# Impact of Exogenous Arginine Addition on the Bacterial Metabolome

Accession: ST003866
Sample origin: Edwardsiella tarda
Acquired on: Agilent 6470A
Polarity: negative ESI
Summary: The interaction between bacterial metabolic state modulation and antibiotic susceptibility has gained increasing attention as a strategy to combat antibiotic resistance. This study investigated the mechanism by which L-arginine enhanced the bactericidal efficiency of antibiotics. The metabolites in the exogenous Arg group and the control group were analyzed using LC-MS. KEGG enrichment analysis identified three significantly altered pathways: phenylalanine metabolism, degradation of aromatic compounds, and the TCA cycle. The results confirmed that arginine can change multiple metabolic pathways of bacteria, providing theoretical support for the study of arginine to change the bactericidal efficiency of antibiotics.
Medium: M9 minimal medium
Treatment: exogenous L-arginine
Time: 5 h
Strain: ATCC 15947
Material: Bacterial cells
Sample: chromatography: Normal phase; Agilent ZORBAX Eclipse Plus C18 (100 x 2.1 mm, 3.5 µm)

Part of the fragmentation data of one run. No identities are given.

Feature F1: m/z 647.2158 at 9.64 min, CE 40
218.825 (I=100)
78.958 (I=88)
307.999 (I=60)
102.955 (I=46)
218.851 (I=40)
351.990 (I=31)
267.233 (I=30)
110.974 (I=23)
112.985 (I=23)
268.235 (I=22)

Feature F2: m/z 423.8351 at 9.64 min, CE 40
255.223 (I=100)
227.201 (I=65)
253.217 (I=62)
254.220 (I=44)
78.958 (I=36)
152.995 (I=28)
154.999 (I=16)
153.998 (I=11)
110.984 (I=9)
80.962 (I=7)

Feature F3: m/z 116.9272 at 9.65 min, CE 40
116.928 (I=100)
99.925 (I=18)
100.925 (I=4)

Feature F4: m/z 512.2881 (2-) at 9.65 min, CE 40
267.233 (I=100)
152.995 (I=36)
512.288 (I=26)
253.216 (I=13)
757.344 (I=13)
219.820 (I=12)
78.958 (I=11)
268.237 (I=8)
219.794 (I=5)

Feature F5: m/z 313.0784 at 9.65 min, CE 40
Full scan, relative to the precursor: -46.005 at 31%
91.021 (I=100)
219.117 (I=98)
272.995 (I=35)
74.990 (I=32)
219.143 (I=29)
178.992 (I=22)
252.989 (I=20)
197.000 (I=17)
132.908 (I=15)
94.891 (I=14)

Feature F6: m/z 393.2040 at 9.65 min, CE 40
219.512 (I=100)
225.185 (I=90)
393.204 (I=29)
148.366 (I=16)
280.577 (I=15)
87.639 (I=15)

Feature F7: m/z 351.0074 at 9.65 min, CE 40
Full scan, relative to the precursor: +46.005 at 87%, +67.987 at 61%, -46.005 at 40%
224.846 (I=100)
290.986 (I=82)
224.868 (I=80)
247.000 (I=74)
260.977 (I=74)
206.987 (I=65)
79.972 (I=65)
84.078 (I=59)
226.991 (I=54)

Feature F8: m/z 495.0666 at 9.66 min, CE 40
267.233 (I=100)
152.995 (I=12)
78.958 (I=6)

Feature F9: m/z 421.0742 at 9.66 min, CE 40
253.217 (I=100)
152.995 (I=38)
78.958 (I=22)
167.010 (I=9)
110.984 (I=6)

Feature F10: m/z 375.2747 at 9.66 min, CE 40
102.956 (I=100)
354.985 (I=21)
112.984 (I=17)
260.725 (I=13)
73.882 (I=11)
135.990 (I=10)

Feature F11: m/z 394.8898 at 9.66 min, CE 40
227.201 (I=100)
78.958 (I=6)
167.010 (I=5)

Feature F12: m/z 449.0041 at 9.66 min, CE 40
253.217 (I=100)
78.958 (I=13)
224.867 (I=12)
224.843 (I=10)
399.712 (I=9)
108.052 (I=7)
210.130 (I=7)

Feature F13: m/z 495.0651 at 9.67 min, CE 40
267.233 (I=100)
152.995 (I=13)
78.958 (I=5)

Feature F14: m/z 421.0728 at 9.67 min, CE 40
253.217 (I=100)
152.995 (I=45)
78.958 (I=27)
167.011 (I=8)
110.984 (I=7)

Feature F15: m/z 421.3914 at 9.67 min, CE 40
253.217 (I=100)
152.995 (I=43)
78.958 (I=27)
167.010 (I=8)
254.220 (I=7)
110.984 (I=6)

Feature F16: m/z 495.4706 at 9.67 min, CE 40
267.233 (I=100)
152.995 (I=12)
78.958 (I=6)

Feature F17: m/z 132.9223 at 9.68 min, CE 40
115.920 (I=100)
132.922 (I=11)
116.920 (I=8)
117.917 (I=6)

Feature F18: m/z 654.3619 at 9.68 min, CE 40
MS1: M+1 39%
295.264 (I=100)
218.136 (I=83)
654.364 (I=34)
152.995 (I=29)
492.311 (I=29)
78.958 (I=24)
218.110 (I=16)
196.037 (I=15)
243.057 (I=12)
201.881 (I=10)

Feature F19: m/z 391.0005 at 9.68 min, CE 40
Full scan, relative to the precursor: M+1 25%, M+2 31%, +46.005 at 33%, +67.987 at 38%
218.855 (I=100)
219.140 (I=31)
218.877 (I=29)
266.987 (I=28)
218.835 (I=24)
370.991 (I=20)
281.095 (I=18)
223.996 (I=17)
221.115 (I=17)
311.290 (I=16)

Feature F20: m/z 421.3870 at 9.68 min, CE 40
253.217 (I=100)
152.995 (I=45)
78.958 (I=26)
167.011 (I=8)
110.984 (I=7)
254.220 (I=6)

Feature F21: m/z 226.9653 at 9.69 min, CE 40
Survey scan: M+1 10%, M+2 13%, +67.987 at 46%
158.977 (I=100)
130.982 (I=100)
218.241 (I=22)
114.987 (I=20)
102.987 (I=17)
86.993 (I=14)
218.215 (I=9)
70.998 (I=6)
142.991 (I=6)
131.983 (I=6)

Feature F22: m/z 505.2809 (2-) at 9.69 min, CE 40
253.217 (I=100)
267.233 (I=94)
505.280 (I=90)
152.995 (I=61)
78.958 (I=43)
303.445 (I=12)
881.605 (I=10)
757.338 (I=9)
672.874 (I=9)
878.302 (I=9)

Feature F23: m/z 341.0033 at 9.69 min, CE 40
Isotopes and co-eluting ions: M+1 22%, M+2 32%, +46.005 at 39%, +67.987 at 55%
219.155 (I=100)
219.182 (I=72)
216.989 (I=54)
155.994 (I=23)
228.889 (I=21)
270.337 (I=21)

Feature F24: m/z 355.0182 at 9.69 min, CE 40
267.232 (I=100)
150.850 (I=97)
274.991 (I=95)
130.905 (I=86)

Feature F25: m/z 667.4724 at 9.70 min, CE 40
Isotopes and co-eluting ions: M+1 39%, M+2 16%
115.919 (I=100)
130.943 (I=49)
100.932 (I=21)

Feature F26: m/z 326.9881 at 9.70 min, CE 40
220.131 (I=100)
326.989 (I=67)
102.947 (I=39)
220.105 (I=35)
146.937 (I=32)
242.986 (I=26)
188.165 (I=23)
85.103 (I=21)

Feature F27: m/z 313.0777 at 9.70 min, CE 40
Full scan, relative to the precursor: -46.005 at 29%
217.933 (I=100)
91.021 (I=60)
252.989 (I=16)
74.990 (I=13)
217.959 (I=13)
102.928 (I=11)
196.805 (I=10)

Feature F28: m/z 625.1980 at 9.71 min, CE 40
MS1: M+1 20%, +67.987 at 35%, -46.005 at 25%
253.217 (I=100)
148.956 (I=41)
78.958 (I=33)
421.238 (I=27)
112.984 (I=26)
152.995 (I=22)
102.070 (I=18)

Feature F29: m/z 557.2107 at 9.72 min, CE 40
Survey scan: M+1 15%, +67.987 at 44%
253.217 (I=100)
220.009 (I=73)
421.236 (I=62)
152.995 (I=43)
489.220 (I=38)
78.958 (I=33)
148.955 (I=25)
371.302 (I=14)
82.042 (I=13)
250.853 (I=12)

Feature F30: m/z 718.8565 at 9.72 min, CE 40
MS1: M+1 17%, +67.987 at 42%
174.956 (I=100)
146.960 (I=40)
242.945 (I=28)
310.932 (I=27)
378.918 (I=19)
253.218 (I=16)
312.276 (I=14)
101.901 (I=12)

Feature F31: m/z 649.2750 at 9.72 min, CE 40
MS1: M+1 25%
78.958 (I=100)
219.948 (I=71)
152.995 (I=60)
171.006 (I=26)
649.276 (I=22)
581.419 (I=14)
330.802 (I=14)
516.542 (I=12)
121.853 (I=11)
112.985 (I=11)

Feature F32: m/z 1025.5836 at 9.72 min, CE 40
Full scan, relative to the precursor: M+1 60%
152.995 (I=100)
78.958 (I=72)
267.233 (I=57)
1025.585 (I=32)
560.300 (I=24)
993.557 (I=12)
224.853 (I=8)
443.417 (I=6)
96.968 (I=6)
128.904 (I=5)

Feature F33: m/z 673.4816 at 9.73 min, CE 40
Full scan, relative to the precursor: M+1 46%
267.233 (I=100)
218.849 (I=43)
255.233 (I=22)
218.876 (I=22)
673.480 (I=14)
78.958 (I=13)
110.983 (I=9)
112.985 (I=7)
102.098 (I=7)
433.945 (I=6)

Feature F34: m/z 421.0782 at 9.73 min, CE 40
253.217 (I=100)
152.995 (I=31)
78.958 (I=20)
167.011 (I=7)
110.984 (I=6)

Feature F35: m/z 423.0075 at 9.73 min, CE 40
254.220 (I=100)
152.995 (I=33)
253.217 (I=30)
78.958 (I=28)
255.223 (I=13)
110.984 (I=9)
167.010 (I=7)
153.998 (I=5)

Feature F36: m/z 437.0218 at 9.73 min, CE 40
269.212 (I=100)
218.764 (I=93)
164.926 (I=29)
268.236 (I=23)
223.138 (I=22)
416.132 (I=18)
237.773 (I=17)
284.138 (I=17)

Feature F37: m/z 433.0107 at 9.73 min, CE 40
218.762 (I=100)
265.219 (I=82)
224.867 (I=66)
224.846 (I=65)
335.101 (I=63)
289.202 (I=54)

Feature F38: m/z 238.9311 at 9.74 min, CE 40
223.028 (I=100)
102.955 (I=39)
74.990 (I=9)
112.985 (I=6)
218.987 (I=6)
91.021 (I=6)

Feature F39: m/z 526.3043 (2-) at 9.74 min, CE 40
217.634 (I=100)
295.264 (I=77)
267.233 (I=75)
152.995 (I=53)
526.303 (I=42)
78.958 (I=27)
785.370 (I=10)
757.346 (I=8)
608.555 (I=8)
298.535 (I=8)

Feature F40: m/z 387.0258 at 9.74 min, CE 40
112.984 (I=100)
114.989 (I=54)
146.194 (I=36)
350.435 (I=31)
140.066 (I=31)
58.898 (I=31)

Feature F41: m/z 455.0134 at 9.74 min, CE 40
227.201 (I=100)
78.958 (I=97)
152.995 (I=29)
112.985 (I=21)
171.005 (I=20)
224.846 (I=12)
173.009 (I=11)
80.962 (I=10)
224.868 (I=10)
414.931 (I=9)

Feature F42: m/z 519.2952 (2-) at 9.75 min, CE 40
267.233 (I=100)
219.520 (I=45)
152.996 (I=35)
519.302 (I=31)
78.958 (I=28)
219.545 (I=23)
771.368 (I=18)
253.218 (I=15)
452.281 (I=15)
254.221 (I=12)

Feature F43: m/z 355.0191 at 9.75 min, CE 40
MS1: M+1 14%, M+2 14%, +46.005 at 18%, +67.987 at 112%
334.991 (I=100)
210.998 (I=74)
266.985 (I=72)
131.894 (I=70)
91.868 (I=49)

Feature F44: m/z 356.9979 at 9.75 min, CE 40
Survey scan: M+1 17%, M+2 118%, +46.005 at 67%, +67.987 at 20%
221.273 (I=100)
336.994 (I=32)
205.161 (I=29)
127.118 (I=29)
174.957 (I=28)
141.906 (I=25)

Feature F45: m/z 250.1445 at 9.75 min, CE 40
250.144 (I=100)
112.984 (I=91)
113.988 (I=86)
219.038 (I=38)
219.011 (I=29)
79.956 (I=11)
56.923 (I=10)
177.078 (I=9)
63.006 (I=8)

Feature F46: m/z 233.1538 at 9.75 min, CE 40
233.154 (I=100)
219.763 (I=44)
116.995 (I=10)
166.992 (I=8)
132.073 (I=8)

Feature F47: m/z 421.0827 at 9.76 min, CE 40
253.217 (I=100)
152.995 (I=19)
78.958 (I=16)
167.011 (I=7)
110.984 (I=6)

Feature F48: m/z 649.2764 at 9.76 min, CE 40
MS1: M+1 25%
78.958 (I=100)
152.995 (I=70)
171.006 (I=35)
649.284 (I=31)
104.953 (I=22)
267.232 (I=21)
421.236 (I=20)
553.274 (I=15)
190.927 (I=13)
241.267 (I=13)

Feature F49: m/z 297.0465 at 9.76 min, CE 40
160.976 (I=100)
297.048 (I=87)
132.980 (I=81)
276.991 (I=76)
149.009 (I=57)
228.988 (I=44)
256.983 (I=44)
133.877 (I=29)
94.021 (I=27)
222.206 (I=24)

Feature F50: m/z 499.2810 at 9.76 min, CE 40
219.051 (I=100)
158.978 (I=24)
152.995 (I=22)
56.373 (I=11)
67.736 (I=11)
64.560 (I=11)

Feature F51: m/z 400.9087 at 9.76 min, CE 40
219.030 (I=100)
112.984 (I=90)
209.095 (I=63)
228.151 (I=63)
64.077 (I=52)
219.070 (I=49)

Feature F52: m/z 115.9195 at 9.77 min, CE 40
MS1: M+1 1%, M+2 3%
115.920 (I=100)
99.925 (I=30)
100.924 (I=1)

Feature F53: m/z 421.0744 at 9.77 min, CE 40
253.217 (I=100)
152.995 (I=16)
78.958 (I=12)
167.011 (I=7)
110.984 (I=6)

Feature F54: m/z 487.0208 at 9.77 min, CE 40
256.236 (I=100)
208.096 (I=87)

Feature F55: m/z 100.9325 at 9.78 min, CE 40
100.932 (I=100)
86.000 (I=6)
83.929 (I=1)
89.888 (I=1)
68.962 (I=1)
57.898 (I=1)

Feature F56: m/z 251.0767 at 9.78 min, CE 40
220.188 (I=100)
114.989 (I=59)
112.984 (I=42)
113.023 (I=23)
210.999 (I=19)
159.030 (I=19)
76.090 (I=18)
215.757 (I=18)
116.994 (I=14)

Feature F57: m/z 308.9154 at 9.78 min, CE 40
104.952 (I=100)
288.991 (I=36)
204.989 (I=35)
224.996 (I=31)
268.985 (I=29)
241.012 (I=18)
76.009 (I=16)
110.975 (I=13)

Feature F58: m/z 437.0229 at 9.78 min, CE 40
219.259 (I=100)
269.212 (I=81)
268.237 (I=38)
78.958 (I=17)
231.943 (I=14)
61.959 (I=12)

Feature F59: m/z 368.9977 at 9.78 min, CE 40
218.057 (I=100)
301.218 (I=92)
218.030 (I=80)
164.926 (I=36)
300.732 (I=18)
244.983 (I=18)
76.927 (I=16)
69.016 (I=16)
353.936 (I=16)

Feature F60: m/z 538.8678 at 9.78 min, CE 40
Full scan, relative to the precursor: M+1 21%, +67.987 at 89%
130.943 (I=100)
218.048 (I=79)
218.054 (I=70)
218.007 (I=57)
224.868 (I=52)
152.995 (I=50)
115.920 (I=46)
224.845 (I=41)
198.931 (I=33)
